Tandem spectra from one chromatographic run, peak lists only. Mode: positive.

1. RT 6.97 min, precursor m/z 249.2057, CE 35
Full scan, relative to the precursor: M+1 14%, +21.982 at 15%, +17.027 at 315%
173.001:100.0
114.968:31.2
117.115:10.4
175.034:6.2
101.127:5.1
230.917:4.4
174.028:4.0

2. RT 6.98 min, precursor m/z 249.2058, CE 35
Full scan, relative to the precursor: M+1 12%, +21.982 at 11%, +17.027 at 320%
173.020:100.0
115.016:36.0
117.084:12.3
175.084:6.8
101.090:5.0
230.984:4.9
174.128:4.5

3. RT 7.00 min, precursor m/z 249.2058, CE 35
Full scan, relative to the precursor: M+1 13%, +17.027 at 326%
173.061:100.0
115.088:29.2
117.028:11.3
231.003:5.6
174.146:5.1
175.028:4.8

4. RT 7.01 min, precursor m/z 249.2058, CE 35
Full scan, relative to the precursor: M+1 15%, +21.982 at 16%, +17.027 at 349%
173.039:100.0
114.995:30.2
117.102:14.3
175.102:6.4
101.085:4.8
174.101:4.7
231.175:3.5

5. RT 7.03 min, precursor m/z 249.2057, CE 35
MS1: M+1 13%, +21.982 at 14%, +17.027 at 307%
173.044:100.0
117.064:11.6
175.072:4.7
101.043:4.4
231.163:4.2
174.214:3.9

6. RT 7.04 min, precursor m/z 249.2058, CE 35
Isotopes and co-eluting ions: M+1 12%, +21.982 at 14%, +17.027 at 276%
173.021:100.0
115.070:32.7
117.150:12.6
175.152:6.0
100.941:5.5
231.146:4.3

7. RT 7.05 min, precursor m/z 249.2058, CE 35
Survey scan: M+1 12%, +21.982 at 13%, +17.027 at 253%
173.001:100.0
115.005:29.8
117.020:11.2
175.005:7.4
101.130:5.2
231.054:4.4
173.991:3.1

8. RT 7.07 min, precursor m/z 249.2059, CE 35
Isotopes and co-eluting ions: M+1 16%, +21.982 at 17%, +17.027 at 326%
173.050:100.0
114.997:32.3
117.141:9.9
230.935:6.7
101.067:6.6
174.989:5.3
174.136:4.0

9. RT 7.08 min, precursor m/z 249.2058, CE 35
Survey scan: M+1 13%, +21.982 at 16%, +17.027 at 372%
173.026:100.0
114.972:29.1
117.098:11.9
100.993:8.9
175.113:6.0
230.948:5.7
174.041:4.3

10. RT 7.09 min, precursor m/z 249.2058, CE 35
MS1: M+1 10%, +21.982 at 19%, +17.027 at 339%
173.038:100.0
115.084:32.2
174.998:6.2
101.078:5.9
231.166:5.3
174.120:3.0

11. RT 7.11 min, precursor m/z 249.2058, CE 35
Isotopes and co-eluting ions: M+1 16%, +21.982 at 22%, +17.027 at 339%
173.008:100.0
114.988:32.5
117.039:12.9
174.977:6.4
230.945:5.2
174.036:5.1
101.025:4.7

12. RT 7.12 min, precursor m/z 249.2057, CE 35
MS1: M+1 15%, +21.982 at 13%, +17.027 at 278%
173.033:100.0
114.996:31.6
117.095:10.9
175.170:6.9
174.198:6.0
101.016:5.8
231.124:3.8

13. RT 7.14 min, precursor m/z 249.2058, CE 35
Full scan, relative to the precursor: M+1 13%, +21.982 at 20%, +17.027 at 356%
173.000:100.0
114.995:29.7
117.157:11.3
175.083:5.1
100.985:4.1
174.100:3.7
231.237:3.3

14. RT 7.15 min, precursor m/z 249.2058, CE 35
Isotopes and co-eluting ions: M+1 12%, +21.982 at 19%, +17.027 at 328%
173.031:100.0
115.002:31.8
117.131:10.9
101.055:6.1
174.999:5.4
230.944:4.6
174.035:4.1

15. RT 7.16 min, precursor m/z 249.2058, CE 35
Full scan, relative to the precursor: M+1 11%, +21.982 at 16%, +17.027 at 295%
173.019:100.0
115.044:30.0
117.097:9.2
100.951:5.6
230.801:5.4
175.193:5.2

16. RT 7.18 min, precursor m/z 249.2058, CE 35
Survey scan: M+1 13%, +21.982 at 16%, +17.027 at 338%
173.009:100.0
115.006:31.7
175.121:6.0
101.132:5.9
230.929:4.9
174.113:4.2

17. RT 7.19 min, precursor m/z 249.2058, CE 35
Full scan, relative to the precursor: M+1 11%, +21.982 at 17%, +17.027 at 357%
173.045:100.0
114.999:32.2
117.120:9.5
175.042:6.6
231.195:4.4
101.106:4.2
174.138:4.1

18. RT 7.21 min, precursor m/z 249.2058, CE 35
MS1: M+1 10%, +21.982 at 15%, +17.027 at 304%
173.061:100.0
115.076:30.3
117.117:11.3
100.984:5.4
175.046:5.2
230.981:5.0
174.063:3.9

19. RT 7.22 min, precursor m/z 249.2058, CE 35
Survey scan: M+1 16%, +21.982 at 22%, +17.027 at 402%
173.033:100.0
115.101:28.1
117.148:11.5
175.037:6.2
100.956:4.9
231.053:4.4
174.129:4.1

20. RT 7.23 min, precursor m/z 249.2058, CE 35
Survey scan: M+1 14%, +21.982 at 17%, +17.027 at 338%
173.020:100.0
114.978:30.7
116.979:12.9
174.989:5.5
230.941:5.4
101.021:5.3
174.035:4.3

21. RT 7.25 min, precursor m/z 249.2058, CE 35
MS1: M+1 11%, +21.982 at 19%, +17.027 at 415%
173.027:100.0
114.995:31.5
117.136:14.1
100.980:6.9
230.987:6.2

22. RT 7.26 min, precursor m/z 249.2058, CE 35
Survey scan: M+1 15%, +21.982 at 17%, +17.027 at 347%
173.034:100.0
114.985:28.1
117.030:12.7
175.052:5.9
101.078:5.6
231.227:4.3
174.074:4.2

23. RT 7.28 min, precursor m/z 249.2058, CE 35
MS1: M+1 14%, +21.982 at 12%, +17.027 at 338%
173.026:100.0
114.984:31.6
117.153:10.6
175.108:6.8
100.949:5.3
230.879:5.1
174.019:4.4

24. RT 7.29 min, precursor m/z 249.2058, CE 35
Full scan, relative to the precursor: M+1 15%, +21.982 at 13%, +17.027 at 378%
172.993:100.0
114.979:32.3
117.137:10.6
101.000:6.6
175.114:5.8
174.110:4.9

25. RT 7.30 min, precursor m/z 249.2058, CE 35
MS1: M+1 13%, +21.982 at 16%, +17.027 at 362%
173.047:100.0
117.128:11.7
175.039:4.9
174.153:4.9
101.066:4.6
231.138:4.0

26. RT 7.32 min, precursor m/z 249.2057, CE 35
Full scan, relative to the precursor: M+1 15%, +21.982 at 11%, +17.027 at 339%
173.008:100.0
114.987:30.5
117.010:12.3
174.038:6.2
101.057:5.5
175.018:5.4
231.032:4.7

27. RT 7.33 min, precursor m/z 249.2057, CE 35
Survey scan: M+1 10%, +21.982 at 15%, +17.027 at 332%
173.020:100.0
115.014:29.9
101.005:5.4
175.205:4.8
231.165:4.1

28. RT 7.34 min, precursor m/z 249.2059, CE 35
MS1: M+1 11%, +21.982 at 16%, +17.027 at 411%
173.115:100.0
114.999:37.4
100.994:6.2
175.141:6.2
174.205:5.6
231.010:5.6

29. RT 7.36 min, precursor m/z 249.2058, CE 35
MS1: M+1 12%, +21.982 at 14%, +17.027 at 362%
173.036:100.0
115.000:32.8
117.103:12.1
175.003:6.0
101.026:5.9
231.294:3.7
174.078:3.4

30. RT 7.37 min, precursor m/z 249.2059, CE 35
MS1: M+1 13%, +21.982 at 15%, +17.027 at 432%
172.977:100.0
114.966:30.9
117.149:9.1
174.977:6.7
231.025:4.0
173.995:3.8

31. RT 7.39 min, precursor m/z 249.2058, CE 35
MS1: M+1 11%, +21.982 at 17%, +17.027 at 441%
173.003:100.0
114.961:32.4
175.133:7.8
231.088:5.9
100.974:5.4
174.154:3.1

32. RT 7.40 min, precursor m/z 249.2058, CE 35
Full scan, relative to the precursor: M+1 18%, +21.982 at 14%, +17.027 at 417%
173.049:100.0
115.019:32.2
117.107:10.5
175.120:6.2
231.046:4.9
174.141:4.0

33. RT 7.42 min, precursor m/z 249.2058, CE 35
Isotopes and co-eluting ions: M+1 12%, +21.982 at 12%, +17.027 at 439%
173.041:100.0
115.012:33.1
117.000:11.0
174.999:8.1
231.071:6.1
101.136:6.0
174.068:4.3

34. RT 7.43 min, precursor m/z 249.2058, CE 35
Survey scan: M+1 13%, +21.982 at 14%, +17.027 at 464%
172.985:100.0
115.000:31.2
117.016:13.2
175.134:6.7
230.912:5.8
101.066:5.3
174.074:3.9

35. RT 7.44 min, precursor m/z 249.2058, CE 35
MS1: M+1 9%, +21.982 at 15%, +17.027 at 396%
173.021:100.0
114.977:29.7
117.134:9.9
101.030:5.7
174.999:5.4
231.066:4.7
174.125:4.3

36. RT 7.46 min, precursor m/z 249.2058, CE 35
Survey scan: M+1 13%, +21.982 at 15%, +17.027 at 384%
173.003:100.0
115.028:35.1
117.105:11.6
175.040:6.1
101.077:6.1
231.100:5.5
173.996:3.4

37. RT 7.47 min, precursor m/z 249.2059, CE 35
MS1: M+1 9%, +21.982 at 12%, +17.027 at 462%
173.002:100.0
114.994:34.1
117.030:10.3
175.043:6.6
101.043:5.7
231.160:5.4
174.092:4.3

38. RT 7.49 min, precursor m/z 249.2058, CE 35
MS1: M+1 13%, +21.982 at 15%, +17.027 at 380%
172.996:100.0
114.983:30.5
117.151:10.7
175.013:7.1
101.110:5.7
231.239:3.5

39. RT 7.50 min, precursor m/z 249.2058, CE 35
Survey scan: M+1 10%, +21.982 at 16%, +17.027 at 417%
173.009:100.0
115.000:32.9
117.154:9.7
101.104:6.7
175.036:6.0
231.141:5.3

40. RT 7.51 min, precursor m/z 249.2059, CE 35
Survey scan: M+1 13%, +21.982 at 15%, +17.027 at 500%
173.010:100.0
115.004:30.9
116.940:12.4
174.953:5.7
101.095:5.3
230.984:5.0
173.977:3.6

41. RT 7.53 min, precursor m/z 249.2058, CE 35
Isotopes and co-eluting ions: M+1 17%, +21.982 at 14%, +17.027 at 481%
172.984:100.0
115.019:34.8
116.976:11.9
230.924:6.7
101.075:6.0
175.068:5.3
174.164:4.9

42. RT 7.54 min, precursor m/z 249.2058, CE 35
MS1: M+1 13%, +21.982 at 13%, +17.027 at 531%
173.021:100.0
114.947:35.7
117.075:10.8
101.070:7.0
175.067:6.6
230.935:6.6
174.100:4.6

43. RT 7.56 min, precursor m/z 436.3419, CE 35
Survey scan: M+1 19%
390.965:100.0

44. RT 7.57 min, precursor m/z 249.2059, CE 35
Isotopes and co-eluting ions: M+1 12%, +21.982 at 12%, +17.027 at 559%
172.973:100.0
114.973:31.9
117.130:13.1
101.127:6.6
174.063:5.5
175.057:5.3
231.200:3.5

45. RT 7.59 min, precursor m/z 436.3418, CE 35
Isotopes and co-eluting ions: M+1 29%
390.964:100.0

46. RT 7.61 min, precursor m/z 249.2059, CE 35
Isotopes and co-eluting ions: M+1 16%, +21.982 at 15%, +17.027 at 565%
173.046:100.0
115.046:29.2
116.944:11.5
175.084:6.3
101.135:5.9
231.064:4.4
174.028:3.5

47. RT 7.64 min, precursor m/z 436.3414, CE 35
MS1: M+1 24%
390.952:100.0

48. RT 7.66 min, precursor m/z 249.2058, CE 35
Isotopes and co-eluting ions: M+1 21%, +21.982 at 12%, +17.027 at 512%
173.002:100.0
114.986:30.8
117.064:11.7
101.123:6.6
175.069:5.8
231.018:5.7
174.054:4.9

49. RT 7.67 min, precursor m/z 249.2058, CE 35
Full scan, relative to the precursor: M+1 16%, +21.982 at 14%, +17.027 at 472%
173.052:100.0
115.048:32.7
117.017:14.2
175.066:6.8
101.081:4.9
231.091:4.3
174.098:3.7

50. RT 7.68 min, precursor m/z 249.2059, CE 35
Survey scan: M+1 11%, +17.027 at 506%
173.067:100.0
114.975:33.1
117.095:11.3
175.030:6.4
101.004:6.0
231.022:5.6
174.124:5.1

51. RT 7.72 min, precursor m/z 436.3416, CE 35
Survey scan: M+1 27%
390.944:100.0

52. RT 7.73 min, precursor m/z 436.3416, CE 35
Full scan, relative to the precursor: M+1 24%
390.969:100.0

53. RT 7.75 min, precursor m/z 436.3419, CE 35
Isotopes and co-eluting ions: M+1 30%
390.919:100.0
149.154:3.1

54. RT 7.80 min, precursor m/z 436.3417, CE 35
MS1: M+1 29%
390.919:100.0
149.127:3.1

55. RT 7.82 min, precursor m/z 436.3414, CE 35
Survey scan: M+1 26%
390.915:100.0
149.122:3.5

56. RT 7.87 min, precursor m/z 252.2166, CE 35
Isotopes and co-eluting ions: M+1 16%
207.102:100.0
208.060:9.7

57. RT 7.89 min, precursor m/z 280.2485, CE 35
204.821:100.0
149.144:28.6
234.971:12.4
166.933:11.1
248.967:9.7
205.881:8.8
263.163:6.3
240.092:5.9
234.076:5.5
237.947:4.1
264.942:3.8
232.964:3.3
239.030:3.3

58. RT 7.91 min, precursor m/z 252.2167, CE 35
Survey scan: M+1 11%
207.120:100.0
208.232:11.8

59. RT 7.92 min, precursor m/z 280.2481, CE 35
204.905:100.0
149.065:33.6
167.035:14.0
249.201:13.6
205.927:12.3
235.069:11.1
262.972:8.9
234.228:8.3
237.822:6.0
240.116:3.8
261.028:3.7
232.938:3.2
238.985:3.1
261.905:3.1

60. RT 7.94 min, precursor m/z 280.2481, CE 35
204.831:100.0
149.108:33.7
234.996:13.6
263.006:11.4
166.976:9.2
249.049:8.7
237.856:8.6
205.971:5.9
240.130:5.5
234.043:4.8
232.953:3.4

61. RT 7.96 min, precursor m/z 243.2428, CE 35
198.177:100.0

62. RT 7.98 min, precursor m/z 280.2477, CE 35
204.815:100.0
149.040:35.5
235.120:15.2
249.094:10.7
167.116:10.3
263.033:9.6
205.920:6.0
234.131:5.8
238.934:5.1
239.938:4.2
237.929:4.0
261.229:3.9
265.012:3.5
223.093:3.2
262.047:3.1

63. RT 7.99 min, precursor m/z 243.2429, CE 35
198.243:100.0

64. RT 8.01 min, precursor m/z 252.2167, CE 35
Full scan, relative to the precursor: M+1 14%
207.124:100.0
208.095:11.7

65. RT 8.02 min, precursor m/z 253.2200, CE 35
207.093:100.0
208.165:11.4

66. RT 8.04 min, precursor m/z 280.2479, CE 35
204.862:100.0
149.008:31.2
235.063:12.7
263.020:10.9
249.138:9.6
205.905:8.5
167.093:7.9
234.065:7.7
240.087:6.5
237.934:6.0
260.992:5.3
265.105:4.6
232.943:3.5
238.996:3.4
261.937:3.1

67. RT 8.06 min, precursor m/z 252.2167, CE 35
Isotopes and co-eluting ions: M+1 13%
207.110:100.0
208.120:10.3

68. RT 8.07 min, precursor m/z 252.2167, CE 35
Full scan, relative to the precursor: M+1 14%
207.136:100.0
208.176:10.0

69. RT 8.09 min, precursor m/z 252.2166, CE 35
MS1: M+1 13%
207.132:100.0
208.196:11.4

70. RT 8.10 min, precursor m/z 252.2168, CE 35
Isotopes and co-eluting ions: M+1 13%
207.101:100.0
208.174:11.0

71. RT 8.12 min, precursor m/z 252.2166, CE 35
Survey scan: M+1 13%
207.120:100.0
208.178:11.1

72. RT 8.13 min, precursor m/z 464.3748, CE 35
419.282:100.0
446.919:68.0
445.314:59.1
446.125:51.1
447.956:25.6
420.163:23.5
371.382:22.2
417.064:21.9
421.210:12.3
318.901:11.7
423.044:9.7
322.952:7.9
208.026:7.6
423.908:7.3
357.758:7.3
378.149:6.9
294.750:6.6
444.019:6.0

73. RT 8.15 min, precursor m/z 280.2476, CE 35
204.839:100.0
149.070:33.5
235.015:12.7
249.039:12.0
263.000:11.0
167.069:10.0
205.853:9.2
234.068:7.5
237.911:4.9
233.062:3.8
261.019:3.8
239.038:3.6
240.051:3.6
200.999:3.5
262.327:3.1

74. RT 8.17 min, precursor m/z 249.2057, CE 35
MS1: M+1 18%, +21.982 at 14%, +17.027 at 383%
173.014:100.0
115.029:34.6
117.018:11.6
175.117:9.7
174.031:9.7
230.936:6.8
101.140:5.1

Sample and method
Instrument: LTQ-FT (Thermo Fisher Scientific)
This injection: a blank or control run
Project: Lotus japonicus flower metabolite analysis
Accession: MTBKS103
